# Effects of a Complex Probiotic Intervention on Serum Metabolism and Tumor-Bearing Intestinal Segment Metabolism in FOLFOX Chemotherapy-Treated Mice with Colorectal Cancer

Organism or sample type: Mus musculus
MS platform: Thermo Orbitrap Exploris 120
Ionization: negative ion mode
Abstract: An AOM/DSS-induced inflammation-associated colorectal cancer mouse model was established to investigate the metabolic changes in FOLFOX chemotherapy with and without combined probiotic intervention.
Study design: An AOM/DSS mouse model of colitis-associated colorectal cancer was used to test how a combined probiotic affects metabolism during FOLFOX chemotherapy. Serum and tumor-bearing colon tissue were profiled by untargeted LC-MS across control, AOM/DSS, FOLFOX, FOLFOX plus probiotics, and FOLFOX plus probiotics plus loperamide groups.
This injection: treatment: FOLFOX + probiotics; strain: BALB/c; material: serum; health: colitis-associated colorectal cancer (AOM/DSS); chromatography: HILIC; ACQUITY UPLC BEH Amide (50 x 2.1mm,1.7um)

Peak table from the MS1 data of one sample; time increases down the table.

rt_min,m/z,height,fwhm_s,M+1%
0.58,124.015,3.9e5,3,-
0.58,145.086,3.1e5,8,-
0.58,86.396,2.9e5,3,-
0.58,531.344,2.9e5,3,-
0.59,720.494,2.0e6,4,50
0.59,85.171,1.9e6,5,-
0.59,87.838,1.6e6,4,-
0.59,93.621,1.0e6,3,-
0.59,718.478,8.8e5,3,54
0.59,87.949,8.3e5,3,-
0.59,84.947,7.3e5,4,-
0.59,87.614,7.0e5,3,-
0.59,708.495,6.5e5,3,-
0.59,519.403,4.8e5,6,-
0.59,87.725,4.5e5,3,-
0.59,194.048,4.4e5,6,-
0.59,886.613,4.1e5,3,-
0.59,336.147,3.8e5,5,-
0.59,85.058,3.8e5,3,-
0.59,94.068,3.5e5,3,-
0.59,109.040,2.2e5,7,-
0.61,301.103,1.1e6,3,-
0.61,823.564,7.5e5,7,-
0.61,761.491,5.6e5,4,-
0.61,211.046,5.4e5,3,-
0.61,1004.593,5.0e5,3,-
0.61,694.479,4.5e5,4,-
0.61,91.177,4.2e5,4,-
0.61,178.043,2.4e5,11,-
0.62,91.066,1.6e6,5,-
0.62,799.557,1.3e6,5,-
0.62,201.112,7.6e5,7,-
0.62,204.145,3.8e5,5,-
0.63,99.008,1.1e6,7,-
0.63,163.025,9.7e5,3,-
0.63,145.050,6.1e5,7,-
0.63,503.314,3.6e5,3,-
0.63,858.577,3.2e5,5,-
0.63,223.027,2.0e5,8,-
0.64,736.488,2.0e6,3,31
0.64,760.488,1.7e6,5,-
0.64,239.128,1.7e6,4,-
0.64,82.504,1.6e6,3,-
0.64,776.519,1.2e6,3,61
0.64,804.573,1.1e6,4,-
0.64,756.588,1.1e6,3,43
0.64,752.519,9.9e5,3,56
0.64,82.168,9.6e5,4,-
0.64,82.280,9.6e5,3,-
0.64,672.496,7.4e5,3,-
0.64,252.159,7.4e5,3,-
0.64,82.616,7.0e5,3,-
0.64,249.024,5.4e5,5,-
0.64,147.011,5.0e5,9,-
0.64,271.190,4.6e5,3,-
0.64,77.612,4.6e5,3,-
0.64,80.727,4.0e5,4,-
0.64,228.159,3.9e5,8,-
0.64,239.057,3.9e5,8,-
0.64,86.024,3.8e5,5,-
0.64,183.102,3.6e5,3,-
0.64,796.545,3.4e5,8,-
0.64,808.618,3.0e5,7,-
0.65,499.283,1.8e6,4,26
0.65,79.390,1.8e6,3,-
0.65,253.216,1.4e6,7,-
0.65,287.007,1.4e6,4,-
0.65,728.519,1.2e6,3,-
0.65,862.574,1.2e6,4,-
0.65,142.060,1.1e6,3,-
0.65,463.341,1.1e6,3,-
0.65,507.222,1.0e6,5,32
0.65,712.489,9.7e5,3,-
0.65,359.185,9.5e5,4,-
0.65,285.206,9.3e5,4,-
0.65,287.221,8.6e5,3,-
0.65,211.097,7.4e5,3,-
0.65,770.566,7.4e5,4,58
0.65,920.582,6.9e5,3,-
0.65,173.008,6.8e5,16,-
0.65,916.561,6.8e5,8,46
0.65,199.133,6.7e5,3,-
0.65,161.045,6.7e5,42,-
0.65,756.551,6.2e5,3,-
0.65,266.139,6.2e5,4,-
0.65,151.039,6.0e5,7,-
0.65,309.278,6.0e5,3,-
0.65,892.552,6.0e5,3,75
0.65,242.056,5.9e5,7,-
0.65,269.247,5.7e5,5,-
0.65,88.064,5.6e5,5,-
0.65,90.951,5.5e5,5,-
0.65,91.055,5.4e5,10,-
0.65,188.071,5.3e5,3,-
0.65,512.267,5.0e5,7,45
0.65,855.499,4.5e5,3,-
0.65,940.552,4.4e5,4,-
0.65,325.183,3.8e5,30,-
0.65,145.014,3.8e5,25,-
0.65,151.026,3.5e5,3,-
0.65,304.235,3.4e5,7,-
0.65,782.473,3.3e5,6,-
0.65,503.263,3.2e5,5,-
0.65,323.088,3.1e5,7,-
0.65,173.071,3.1e5,5,-
0.65,233.029,3.1e5,7,-
0.65,112.015,3.0e5,8,-
0.65,157.123,2.9e5,9,-
0.65,321.073,2.7e5,5,-
0.65,806.472,2.6e5,5,-
0.65,88.175,2.3e5,3,-
0.66,101.060,1.6e6,4,-
0.66,179.034,1.3e6,5,-
0.66,213.016,1.3e6,11,-
0.66,99.008,1.3e6,4,-
0.66,157.086,1.2e6,7,-
0.66,117.019,1.1e6,15,-
0.66,339.057,1.0e6,3,-
0.66,119.016,9.7e5,7,-
0.66,377.232,7.1e5,5,-
0.66,557.286,6.8e5,4,-
0.66,201.148,6.6e5,3,-
0.66,268.154,6.5e5,5,-
0.66,139.025,5.1e5,9,-
0.66,521.419,5.0e5,3,-
0.66,277.216,4.9e5,5,-
0.66,351.217,4.9e5,7,-
0.66,226.144,4.8e5,5,-
0.66,349.149,4.7e5,6,-
0.66,349.237,4.5e5,3,-
0.66,498.288,4.4e5,10,-
0.66,881.515,4.4e5,4,-
0.66,76.970,4.4e5,9,-
0.66,305.247,4.1e5,3,-
0.66,559.302,4.0e5,4,-
0.66,250.093,3.9e5,4,-
0.66,180.015,3.5e5,3,-
0.66,832.562,3.2e5,10,84
0.66,852.537,3.0e5,6,-
0.66,98.024,2.9e5,9,-
0.66,153.963,2.9e5,7,-
0.66,241.216,2.7e5,7,-
0.66,533.286,2.6e5,6,-
0.66,154.036,2.5e5,7,-
0.66,259.190,2.5e5,9,-
0.66,835.585,2.5e5,3,-
0.66,455.290,2.5e5,4,-
0.66,187.041,2.3e5,32,-
0.66,83.013,2.2e5,6,-
0.66,759.564,2.1e5,7,-
0.66,116.071,1.9e5,10,-
0.67,761.578,2.0e6,8,44
0.67,71.014,1.9e6,13,-
0.67,75.008,1.7e6,7,-
0.67,119.976,1.7e6,26,-
0.67,333.206,1.4e6,4,-
0.67,459.295,1.3e6,6,27
0.67,457.279,1.2e6,6,38
0.67,163.039,1.2e6,14,-
0.67,990.580,1.1e6,3,66
0.67,433.279,9.4e5,6,-
0.67,132.074,9.0e5,12,-
0.67,239.077,8.8e5,3,-
0.67,970.610,8.7e5,3,-
0.67,934.599,8.3e5,6,73
0.67,943.581,7.9e5,3,94
0.67,888.593,7.5e5,6,-
0.67,994.611,7.4e5,3,-
0.67,496.245,7.0e5,19,-
0.67,214.057,6.4e5,3,-
0.67,125.060,6.3e5,3,-
0.67,557.249,5.0e5,3,-
0.67,251.095,4.9e5,31,-
0.67,215.013,4.3e5,13,-
0.67,335.221,3.5e5,5,-
0.67,285.062,3.4e5,11,-
0.67,127.948,3.3e5,7,-
0.67,103.040,2.6e5,5,-
0.67,79.957,2.2e5,9,-
0.68,331.077,2.0e6,3,14
0.68,898.576,1.9e6,6,-
0.68,103.003,1.7e6,6,-
0.68,531.271,1.4e6,7,38
0.68,1012.656,1.4e6,3,66
0.68,509.321,1.3e6,3,27
0.68,455.140,1.2e6,3,-
0.68,483.306,1.2e6,3,35
0.68,270.170,1.0e6,5,-
0.68,155.001,1.0e6,29,-
0.68,507.306,9.6e5,3,-
0.68,349.103,9.0e5,3,-
0.68,914.548,8.2e5,7,55
0.68,255.079,7.8e5,9,-
0.68,926.607,7.4e5,5,58
0.68,369.300,7.0e5,4,-
0.68,184.061,6.4e5,3,-
0.68,511.337,6.4e5,3,-
0.68,857.515,4.8e5,11,48
0.68,960.626,4.6e5,3,-
0.68,299.076,4.4e5,3,-
